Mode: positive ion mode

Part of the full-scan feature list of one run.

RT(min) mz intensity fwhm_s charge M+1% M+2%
0.60 135.946 1.7e1 7 - - -
0.61 111.026 9.7e0 7 - - -
0.63 117.936 2.4e1 10 - - -
0.68 118.942 9.1e0 2 - - -
0.68 203.920 2.0e1 4 - - -
0.70 703.794 5.0e1 3 - - -
0.70 612.887 4.9e1 3 - - -
0.70 105.003 4.5e1 4 - - -
0.70 558.837 4.3e1 3 - - -
0.70 496.907 3.6e1 3 - - -
0.70 610.886 3.3e1 3 - - -
0.70 482.851 2.7e1 4 - - -
0.70 899.787 2.6e1 2 - - -
0.70 569.838 2.5e1 3 - - -
0.70 153.036 2.2e1 3 - - -
0.70 139.967 1.3e1 5 - - -
0.70 725.862 1.3e1 3 - - -
0.71 524.899 5.6e1 3 - - -
0.71 555.846 5.2e1 3 - - -
0.71 100.026 4.9e1 4 - - -
0.71 296.942 4.7e1 3 - - -
0.71 613.859 4.6e1 2 - - -
0.71 117.947 4.6e1 4 - - -
0.71 411.920 4.5e1 4 - - -
0.71 123.042 3.8e1 4 - - -
0.71 446.826 3.5e1 4 - - -
0.71 226.988 3.4e1 4 - - -
0.71 757.809 3.3e1 3 - - -
0.71 132.998 3.1e1 4 - - -
0.71 786.797 2.8e1 2 - - -
0.71 272.945 2.5e1 3 - - -
0.71 232.924 2.2e1 3 - - -
0.71 156.017 2.2e1 3 - - -
0.71 583.890 2.1e1 2 - - -
0.71 815.772 1.9e1 4 - - -
0.71 476.789 1.7e1 4 - - -
0.71 105.964 1.2e1 3 - - -
0.72 269.950 5.8e1 3 - - -
0.72 285.894 5.0e1 3 - - -
0.72 301.899 4.8e1 3 - - -
0.72 386.914 4.7e1 2 - - -
0.72 483.859 3.9e1 3 - - -
0.72 327.895 3.8e1 4 - - -
0.72 115.990 3.0e1 4 - - -
0.72 328.892 2.8e1 4 - - -
0.72 587.808 1.6e1 5 - - -
0.72 932.741 1.0e1 4 - - -
0.73 222.910 2.3e1 4 - - -
0.73 186.960 1.5e1 3 - - -
0.73 110.318 1.4e1 2 - - -
0.77 1141.491 5.0e1 3 - - -
0.77 1218.447 4.5e1 3 - - -
0.77 1091.511 4.4e1 3 - - -
0.78 596.744 5.6e1 3 - - -
0.78 940.562 5.3e1 2 - - -
0.78 1622.248 5.1e1 2 - - -
0.78 1099.501 4.9e1 3 - - -
0.78 1301.415 3.9e1 3 - - -
0.79 1358.353 5.8e1 3 - - -
0.79 1090.485 5.6e1 2 - - -
0.79 1157.458 5.6e1 2 - - -
0.79 1286.403 5.6e1 3 - - -
0.79 1278.398 4.7e1 3 - - -
0.79 1275.419 4.7e1 2 - - -
0.79 1488.336 4.5e1 3 - - -
0.79 1272.411 5.7e1 2 - - -
0.79 770.615 4.3e1 2 - - -
0.85 120.065 4.5e1 3 - - -
0.86 149.065 5.3e1 2 - - -
0.87 118.086 4.6e1 3 - - -
0.87 177.058 4.2e1 4 - - -
0.87 456.871 9.1e0 4 - - -
0.88 203.053 5.6e1 4 - - -
0.88 252.978 2.9e1 3 - - -
0.89 166.917 2.1e1 5 - - -
0.89 202.952 2.0e1 4 - - -
0.90 383.082 2.2e1 3 - - -
0.90 149.059 1.8e1 4 - - -
0.93 193.072 5.2e1 4 - - -
0.93 111.043 3.1e1 2 - - -
0.94 1749.540 5.9e1 2 - - -
0.94 868.260 5.2e1 3 1 73 -
0.94 1409.432 4.0e1 3 - - -
0.94 542.128 3.3e1 4 - - -
0.94 1050.326 3.0e1 3 - - -
0.95 1054.305 5.0e1 3 - - -
0.95 115.039 3.7e1 4 - - -
0.95 1038.840 3.5e1 2 - - -
0.95 360.151 3.3e1 4 - - -
0.95 189.044 2.4e1 5 - - -
0.95 1283.898 2.3e1 2 - - -
0.95 1893.579 1.8e1 3 - - -
0.96 261.037 5.3e1 4 - - -
0.96 219.098 4.2e1 4 - - -
0.96 133.061 3.6e1 4 - - -
0.96 462.182 3.3e1 2 - - -
0.96 546.127 2.4e1 3 - - -
0.96 1006.236 1.5e1 2 - - -
0.96 525.659 4.4e1 4 2 98 -
0.97 146.090 4.8e1 4 - - -
